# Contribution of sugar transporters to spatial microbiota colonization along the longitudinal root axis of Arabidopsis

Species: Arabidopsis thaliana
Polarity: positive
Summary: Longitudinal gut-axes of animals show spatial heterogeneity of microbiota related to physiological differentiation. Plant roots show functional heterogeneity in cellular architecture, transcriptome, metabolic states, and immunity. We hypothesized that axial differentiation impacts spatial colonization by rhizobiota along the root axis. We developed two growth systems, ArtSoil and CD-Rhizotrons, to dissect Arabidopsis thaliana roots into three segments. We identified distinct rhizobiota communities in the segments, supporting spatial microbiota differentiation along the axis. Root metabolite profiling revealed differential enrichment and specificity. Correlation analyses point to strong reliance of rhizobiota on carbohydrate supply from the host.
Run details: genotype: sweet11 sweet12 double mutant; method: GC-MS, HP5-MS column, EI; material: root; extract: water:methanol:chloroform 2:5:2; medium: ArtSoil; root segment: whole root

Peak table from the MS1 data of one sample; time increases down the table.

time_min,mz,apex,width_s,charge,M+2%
5.58,223.0,1.6e3,1,-,-
5.58,128.0,8.1e3,2,-,-
5.60,95.0,1.7e3,2,-,-
5.63,129.1,2.9e3,3,-,-
5.63,192.9,2.0e3,2,-,-
5.63,265.0,4.2e3,1,-,-
5.63,249.0,3.3e3,1,1,-
5.63,157.1,3.3e3,1,1,21
5.63,144.0,2.6e3,2,-,-
5.63,116.0,1.8e3,2,-,-
5.65,82.0,2.6e3,2,-,-
5.66,98.1,5.3e3,1,-,-
5.66,83.1,3.8e3,2,-,-
5.66,84.1,1.0e4,2,-,-
5.66,112.1,2.9e3,2,-,-
5.66,99.0,2.7e3,2,-,-
5.68,204.0,2.2e3,1,-,-
5.68,119.0,1.3e4,1,1,9
5.72,85.1,1.1e4,2,-,-
5.72,84.1,5.9e3,2,-,-
5.72,99.1,4.6e3,2,-,-
5.72,98.1,3.2e3,2,-,-
5.75,112.1,7.8e3,1,-,-
5.75,113.1,1.2e4,1,1,-
5.75,156.1,2.2e3,2,-,-
5.76,146.1,4.0e3,6,-,-
5.78,129.0,4.8e3,3,-,-
5.79,87.0,4.0e3,3,-,-
5.80,99.1,5.5e3,2,-,-
5.80,98.1,4.1e3,2,-,-
5.80,83.0,2.6e3,2,-,-
5.83,146.1,3.5e3,7,-,-
5.83,163.0,1.8e3,1,-,-
5.84,251.0,3.8e3,1,-,-
5.85,66.1,5.8e3,2,-,-
5.86,150.0,2.8e3,2,-,-
5.86,175.1,7.1e3,2,1,-
5.87,160.0,2.2e3,2,-,-
5.87,219.0,3.0e3,1,1,-
5.88,237.0,1.7e3,1,-,-
5.93,83.0,2.9e3,3,-,-
5.94,122.0,8.8e3,1,1,11
5.94,97.0,4.5e3,2,-,-
5.94,137.0,3.0e3,1,-,-
5.94,197.0,2.3e3,1,-,-
5.94,92.0,1.7e3,2,-,-
5.94,94.9,1.5e3,2,-,-
5.94,120.0,2.3e3,2,-,-
5.94,241.0,2.0e3,1,-,-
5.95,68.0,1.6e3,1,-,-
5.95,112.0,4.1e3,1,-,-
5.96,181.0,7.1e3,1,1,-
5.96,140.0,2.1e3,1,-,-
5.96,139.0,1.9e3,2,-,-
5.96,180.0,1.5e3,2,-,-
5.96,191.0,1.1e4,2,1,-
5.96,279.1,6.5e3,1,1,-
5.96,189.0,3.3e3,2,1,-
5.96,263.0,2.5e3,1,1,-
5.96,265.0,1.9e3,2,-,-
5.96,204.9,1.5e3,1,-,-
5.97,192.9,4.0e3,2,1,15
5.97,247.0,3.2e3,1,1,-
5.97,176.9,2.3e3,2,-,-
5.97,146.1,3.6e3,3,-,-
5.99,171.1,3.7e3,1,1,-
5.99,113.1,4.7e3,2,-,-
5.99,154.0,3.7e3,1,-,-
5.99,115.0,3.1e3,2,-,-
6.03,98.0,5.8e3,2,-,-
6.04,99.1,8.4e3,2,-,-
6.09,174.0,6.9e3,1,1,-
6.10,95.0,1.9e3,2,-,-
6.10,228.0,5.4e3,1,1,8
6.10,128.1,4.6e3,2,-,-
6.11,97.0,5.2e3,2,-,-
6.11,111.0,1.8e3,4,-,-
6.12,98.1,5.0e3,2,-,-
6.13,84.1,1.5e4,2,-,-
6.13,113.1,1.3e4,1,1,-
6.13,151.0,7.3e3,1,1,9
6.13,99.0,6.0e3,2,-,-
6.13,166.0,2.6e3,1,1,-
6.13,170.1,2.4e3,1,-,-
6.14,83.0,3.3e3,3,-,-
6.14,68.0,1.8e3,2,-,-
6.16,112.1,6.0e3,3,-,-
6.16,140.0,5.7e3,2,-,-
6.16,118.9,5.0e3,2,-,-
6.16,175.0,4.2e3,1,-,-
6.16,96.0,3.4e3,2,-,-
6.16,193.0,1.5e4,1,1,11
6.16,189.0,1.5e4,1,1,-
6.16,133.0,1.4e4,2,-,-
6.16,247.0,1.4e4,1,1,27
6.16,263.0,9.0e3,1,1,-
6.16,174.1,8.8e3,1,-,-
6.16,177.0,8.2e3,1,1,28
6.16,265.0,7.2e3,2,1,19
6.16,205.0,5.2e3,1,-,-
